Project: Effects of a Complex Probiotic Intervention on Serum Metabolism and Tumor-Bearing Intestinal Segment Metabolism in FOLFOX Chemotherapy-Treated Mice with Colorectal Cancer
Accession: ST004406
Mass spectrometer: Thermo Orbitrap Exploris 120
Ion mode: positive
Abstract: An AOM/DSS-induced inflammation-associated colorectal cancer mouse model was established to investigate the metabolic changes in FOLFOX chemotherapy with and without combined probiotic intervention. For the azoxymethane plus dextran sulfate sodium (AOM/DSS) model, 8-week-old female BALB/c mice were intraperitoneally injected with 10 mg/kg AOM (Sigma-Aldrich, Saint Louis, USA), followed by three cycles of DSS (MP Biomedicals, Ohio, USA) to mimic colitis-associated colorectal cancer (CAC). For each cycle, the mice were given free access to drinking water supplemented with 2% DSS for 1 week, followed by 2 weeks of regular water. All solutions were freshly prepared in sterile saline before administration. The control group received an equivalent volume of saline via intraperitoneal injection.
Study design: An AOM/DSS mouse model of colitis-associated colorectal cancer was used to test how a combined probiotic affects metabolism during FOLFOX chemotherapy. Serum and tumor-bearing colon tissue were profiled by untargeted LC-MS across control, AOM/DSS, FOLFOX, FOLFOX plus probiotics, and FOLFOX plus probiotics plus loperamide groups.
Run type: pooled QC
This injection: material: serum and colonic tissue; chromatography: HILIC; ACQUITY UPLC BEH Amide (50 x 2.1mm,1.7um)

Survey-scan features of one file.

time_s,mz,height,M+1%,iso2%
143,192.113,5.2e5,-,-
143,259.069,5.1e5,-,-
143,552.330,4.9e5,-,-
143,261.144,4.8e5,-,-
143,227.139,4.7e5,-,-
143,172.063,3.9e5,-,-
143,227.070,2.9e5,-,-
143,353.122,2.3e5,-,-
143,129.139,2.3e5,-,-
144,666.434,1.1e6,35,-
144,128.082,8.8e5,-,-
144,266.139,8.1e5,-,-
144,122.081,7.3e5,-,-
144,99.055,5.7e5,-,-
144,302.150,3.9e5,-,-
144,412.209,3.2e5,-,-
144,191.095,2.8e5,-,-
144,267.096,2.5e5,-,-
144,199.144,2.2e5,-,-
144,548.296,3.4e6,26,-
144,130.097,3.2e6,6,-
144,564.270,1.8e6,27,-
144,256.140,1.3e6,-,-
144,112.087,5.2e5,-,-
144,274.165,5.2e5,-,-
144,586.253,4.6e5,-,-
144,100.076,4.0e5,-,-
144,508.304,3.1e5,-,-
145,302.218,9.7e5,14,-
145,220.100,3.3e5,-,-
145,170.129,2.9e5,-,-
146,223.094,7.3e5,-,-
146,130.123,4.8e5,-,-
146,104.992,3.6e5,-,-
146,224.089,3.1e5,-,-
146,512.299,2.6e5,-,-
146,161.103,2.4e5,-,-
146,205.104,1.0e6,-,-
146,432.395,6.9e5,-,-
146,118.123,5.0e5,-,-
146,217.097,4.2e5,-,-
146,90.055,3.9e5,-,-
146,300.181,3.2e5,-,-
146,225.085,2.9e5,-,-
146,145.072,2.9e5,-,-
147,170.081,2.7e6,8,-
147,601.335,2.7e6,30,-
147,623.317,1.9e6,32,-
147,90.091,1.3e6,-,-
147,639.291,9.8e5,-,-
147,498.283,9.0e5,25,-
147,219.080,9.0e5,-,-
147,563.336,7.3e5,-,-
147,442.270,6.7e5,-,-
147,359.265,6.5e5,-,-
147,133.072,3.2e5,-,-
147,434.411,2.9e5,-,-
148,766.414,1.7e6,-,-
148,210.050,1.0e6,-,-
148,256.097,6.6e5,17,-
148,175.002,6.3e5,-,-
148,220.108,5.7e5,-,-
148,226.024,5.2e5,-,-
148,286.090,3.6e5,-,-
148,345.213,3.3e5,-,-
148,286.036,2.9e5,-,-
148,372.213,2.4e5,-,-
148,398.229,2.3e5,-,-
148,158.165,3.2e6,8,-
148,244.154,3.2e6,13,-
148,103.054,2.0e6,-,-
148,188.176,1.9e6,12,-
148,410.410,1.6e6,24,-
148,146.165,1.6e6,-,-
148,369.112,1.5e6,-,-
148,149.060,1.4e6,-,-
148,72.081,1.3e6,-,-
148,283.129,9.3e5,-,-
148,248.077,8.5e5,17,-
148,131.049,7.7e5,-,-
148,282.027,6.7e5,-,-
148,373.281,6.6e5,-,-
148,134.032,6.3e5,-,-
148,371.124,6.2e5,-,-
148,200.997,6.2e5,-,-
148,167.083,5.9e5,-,-
148,264.054,5.9e5,-,-
148,302.064,5.7e5,-,-
148,332.181,5.2e5,-,-
148,190.086,4.9e5,-,-
148,150.006,4.8e5,-,-
148,116.070,4.7e5,-,-
148,225.123,4.6e5,-,-
148,128.095,4.5e5,-,-
148,111.016,4.4e5,-,-
148,159.028,3.8e5,-,-
148,270.059,3.5e5,-,-
148,185.128,3.4e5,-,-
148,399.260,3.2e5,-,-
148,394.161,3.1e5,-,-
148,147.113,3.1e5,-,-
148,118.065,3.0e5,-,-
148,113.107,3.0e5,-,-
148,103.123,2.9e5,-,-
148,391.059,2.6e5,-,-
148,289.103,2.5e5,-,-
148,256.129,2.4e5,-,-
148,407.032,2.4e5,-,-
149,99.092,3.1e6,6,-
149,585.340,2.7e6,27,-
149,638.403,2.7e6,-,-
149,567.191,1.9e6,-,-
149,205.061,1.9e6,-,-
149,128.101,1.7e6,-,-
149,589.173,1.4e6,24,-
149,85.076,8.2e5,-,-
149,605.146,7.9e5,-,-
149,573.303,7.1e5,-,-
149,192.102,6.8e5,-,-
149,410.190,6.2e5,-,-
149,153.054,5.3e5,-,-
149,607.322,4.7e5,-,-
149,191.081,4.3e5,-,-
149,153.041,3.6e5,-,-
149,204.159,3.4e5,-,-
149,114.091,3.4e5,-,-
149,300.192,3.1e5,-,-
149,156.077,2.8e5,-,-
149,326.207,2.6e5,-,-
150,158.117,2.7e6,-,-
150,274.212,1.7e6,-,-
150,314.207,9.8e5,-,-
150,215.139,9.6e5,13,-
150,408.395,8.3e5,-,-
150,595.285,6.4e5,-,-
150,320.175,4.6e5,-,-
150,359.229,4.4e5,-,-
150,244.001,4.0e5,-,-
150,228.027,4.0e5,-,-
150,636.387,3.7e5,-,-
150,358.036,3.2e5,-,-
150,159.113,3.0e5,-,-
150,482.066,2.9e5,-,-
150,611.259,2.7e5,-,-
150,192.123,2.3e5,-,-
150,233.152,2.5e6,-,-
150,316.127,1.2e6,-,-
150,335.128,8.0e5,-,-
150,337.139,4.7e5,-,-
150,258.054,3.5e5,-,-
150,760.585,3.2e5,78,-
150,450.245,2.9e5,-,-
150,376.154,2.6e5,-,-
150,360.177,2.6e5,-,-
150,134.114,2.4e5,-,-
150,810.599,2.3e5,-,-
151,175.119,3.2e6,9,-
151,223.108,2.9e6,13,-
151,559.324,2.3e6,26,-
151,173.081,1.6e6,-,-
151,198.974,1.6e6,-,-
151,332.101,1.6e6,-,-
151,342.169,1.3e6,-,-
151,254.136,1.2e6,-,-
151,85.028,1.1e6,-,-
151,146.060,1.0e6,-,-
151,255.119,1.0e6,-,-
151,133.099,1.0e6,-,-
151,85.030,9.5e5,-,-
151,74.071,8.9e5,-,-
151,170.060,8.9e5,-,-
151,703.575,8.8e5,41,-
151,159.092,8.8e5,-,-
151,214.948,8.8e5,-,-
151,734.570,8.1e5,50,-
151,581.307,7.8e5,-,-
151,345.188,7.4e5,-,-
151,173.128,7.4e5,-,-
151,304.044,6.8e5,-,-
151,384.395,6.0e5,-,-
151,270.110,5.4e5,-,-
151,176.066,5.2e5,-,-
151,352.977,4.7e5,-,-
151,365.079,4.4e5,-,-
151,252.101,4.0e5,-,-
151,174.055,4.0e5,-,-
151,71.049,3.9e5,-,-
151,444.317,3.8e5,-,-
151,349.101,3.7e5,-,-
151,230.070,3.6e5,-,-
151,230.922,3.6e5,-,-
151,271.097,3.5e5,-,-
151,144.081,3.3e5,-,-
151,275.010,3.2e5,-,-
151,313.037,3.2e5,-,-
151,374.959,3.0e5,-,-
151,250.038,2.9e5,-,-
151,402.233,2.8e5,-,-
151,758.568,2.7e5,66,-
151,249.061,2.5e5,-,-
151,390.933,2.5e5,-,-
151,71.050,2.5e5,-,-
151,293.078,2.4e5,-,-
151,236.124,2.3e5,-,-
151,350.171,2.2e5,-,-
151,289.069,2.2e5,-,-
151,227.042,2.1e5,-,-
152,209.092,3.1e6,12,-
152,290.196,1.4e6,-,-
152,264.126,1.4e6,-,-
152,320.127,1.1e6,-,-
152,221.095,1.1e6,-,-
152,207.080,1.0e6,-,-
152,192.065,9.8e5,-,-
152,430.266,8.4e5,-,-
152,248.043,7.2e5,-,-
152,237.160,6.1e5,-,-
152,256.117,4.4e5,-,-
152,182.081,4.0e5,-,-
152,231.091,3.7e5,-,-
152,633.356,3.5e5,-,-
152,373.256,3.4e5,-,-
152,342.110,3.2e5,-,-
152,398.205,3.0e5,-,-
152,266.088,2.8e5,-,-
152,376.269,2.5e5,-,-
152,429.270,2.2e5,-,-
152,242.100,3.5e6,-,-
152,202.107,1.5e6,-,-
152,142.134,1.2e6,-,-
152,184.097,7.3e5,-,-
152,144.113,5.9e5,-,-
152,403.144,5.2e5,-,-
152,214.093,4.6e5,-,-
152,125.107,4.4e5,-,-
152,203.150,4.2e5,-,-
152,373.182,3.5e5,-,-
152,446.260,2.2e5,-,-
153,318.085,7.3e5,-,-
153,299.091,3.1e5,-,-
154,349.233,2.3e6,-,-
154,144.102,2.2e6,-,-
154,247.176,1.5e6,-,-
154,266.204,1.3e6,-,-
154,302.111,1.2e6,10,-
154,292.198,5.0e5,-,-
154,338.148,2.7e5,-,-
154,288.203,2.5e5,-,-
154,216.054,1.6e6,-,-
154,200.077,1.3e6,-,-
154,352.244,9.7e5,-,-
154,130.086,7.4e5,-,-
154,165.098,4.4e5,-,-
155,230.242,3.5e6,13,-
155,104.099,1.4e6,-,-
155,222.183,8.9e5,-,-
155,247.202,7.7e5,-,-
156,365.207,8.6e5,-,-
156,1056.286,2.4e5,-,-
156,229.155,1.6e6,-,-
157,243.183,1.2e6,13,-
157,423.287,3.9e5,-,-
157,162.076,3.7e5,-,-
157,427.023,3.2e5,-,-
157,378.136,2.8e5,-,-
157,232.103,2.5e5,-,-
157,416.096,2.4e5,-,-
157,326.192,2.3e5,-,-
158,394.115,9.3e5,-,-
158,205.044,6.7e5,-,-
158,221.018,4.6e5,-,-
158,411.050,3.8e5,-,-
158,345.187,2.9e5,-,-
158,258.093,2.3e5,-,-
158,236.074,4.2e5,-,-
158,307.122,3.9e5,-,-
158,397.271,3.6e5,-,-
158,283.129,3.3e5,-,-
158,223.084,3.3e5,-,-
160,148.114,9.8e5,-,-
160,328.152,8.0e5,-,-
160,237.090,4.2e5,-,-
160,294.145,3.9e5,-,-
160,72.081,7.3e5,-,-
160,158.067,4.4e5,-,-
160,168.025,4.1e5,-,-
160,399.272,3.1e5,-,-
160,319.140,2.2e5,-,-
161,179.005,1.2e6,-,-
161,247.111,9.4e5,-,-
161,260.197,8.4e5,-,-
161,147.118,2.7e5,-,-
161,506.278,2.4e5,-,-
162,279.134,6.2e5,-,-
162,253.118,5.2e5,-,-
162,663.290,4.0e5,-,-
162,265.077,2.5e5,-,-
162,182.075,2.5e5,-,-
162,104.053,2.7e6,-,-
162,307.044,4.7e5,-,-
162,191.081,3.7e5,-,-
162,199.101,2.7e5,-,-
162,196.023,2.7e5,-,-
162,288.203,2.4e5,-,-
162,76.076,2.2e5,-,-
162,180.049,2.2e5,-,-
162,209.996,2.1e5,-,-
163,362.086,2.0e6,12,-
163,232.049,1.9e6,19,16
163,141.113,1.7e6,7,-
163,230.139,1.7e6,-,-
163,337.056,1.5e6,-,-
163,321.079,9.2e5,-,-
163,470.130,7.5e5,27,-
163,194.022,7.5e5,-,-
163,248.026,7.4e5,-,-
163,321.239,7.4e5,-,-
163,229.032,5.9e5,-,-
163,322.055,5.8e5,-,-
163,343.061,5.8e5,-,-
163,359.037,5.7e5,-,-
163,345.250,4.9e5,-,-
163,151.058,4.4e5,-,-
163,268.113,4.3e5,-,-
163,117.048,4.3e5,-,-
163,265.999,4.2e5,-,-
163,270.059,4.1e5,-,-
163,176.139,3.9e5,-,-
163,102.055,3.8e5,-,-
163,306.214,3.7e5,-,-
163,314.010,3.3e5,-,-
163,268.126,3.2e5,-,-
163,291.070,2.8e5,-,-
163,280.129,2.6e5,-,-
163,444.014,2.5e5,-,-
163,235.023,2.5e5,-,-
163,330.202,2.4e5,-,-
163,213.054,2.4e5,-,-
163,272.982,2.3e5,-,-
164,219.136,2.8e6,-,-
164,240.121,2.5e6,11,-
164,282.142,1.5e6,-,-
164,159.065,1.4e6,-,-
164,158.012,1.0e6,-,-
164,256.094,1.0e6,18,-
164,254.031,9.7e5,15,14
164,85.028,9.0e5,-,-
164,298.116,7.8e5,-,-
164,286.107,4.7e5,-,-
164,300.130,3.8e5,-,-
164,261.039,3.1e5,-,-
164,316.107,2.7e5,-,-
164,247.004,2.5e5,-,-
164,222.055,2.4e5,-,-
164,397.079,2.3e5,-,-
164,257.005,2.3e5,-,-
164,221.092,2.1e5,-,-
164,175.108,2.4e6,-,-
164,173.071,1.8e6,10,-
164,142.035,1.2e6,-,-
164,161.071,8.5e5,-,-
164,184.003,7.1e5,-,-
164,263.061,2.7e5,-,-
164,279.038,2.7e5,-,-
165,120.102,2.9e6,-,-
165,189.123,2.8e6,-,-
165,70.065,2.6e6,-,-
165,199.999,1.1e6,-,-
165,190.097,9.6e5,10,-
165,247.177,8.2e5,-,-
165,98.975,4.3e5,-,-
165,158.972,3.4e5,-,-
165,263.074,2.9e5,-,-
165,210.089,2.6e5,-,-
166,146.165,3.1e6,8,-
166,127.098,2.7e6,6,10
166,86.096,2.4e6,-,-
166,199.001,2.1e6,7,43
166,99.092,2.0e6,6,-
166,124.024,1.5e6,12,-
166,74.096,1.3e6,-,-
166,200.023,8.7e5,-,-
166,112.050,7.6e5,-,-
166,89.107,7.2e5,-,-
166,136.062,6.0e5,-,-
166,145.108,5.7e5,-,-
166,184.046,5.5e5,-,-
166,88.112,4.6e5,-,-
166,89.071,4.0e5,-,-
166,111.055,3.6e5,-,-
166,104.992,2.9e5,-,-
166,163.050,2.9e5,-,-
166,88.087,2.9e5,-,-
166,103.123,2.8e5,-,-
166,157.083,2.6e5,-,-
166,150.066,2.6e5,-,-
166,90.091,2.4e5,-,-
166,138.041,2.4e5,-,-
166,156.149,2.3e5,-,-
166,330.060,2.2e5,-,-
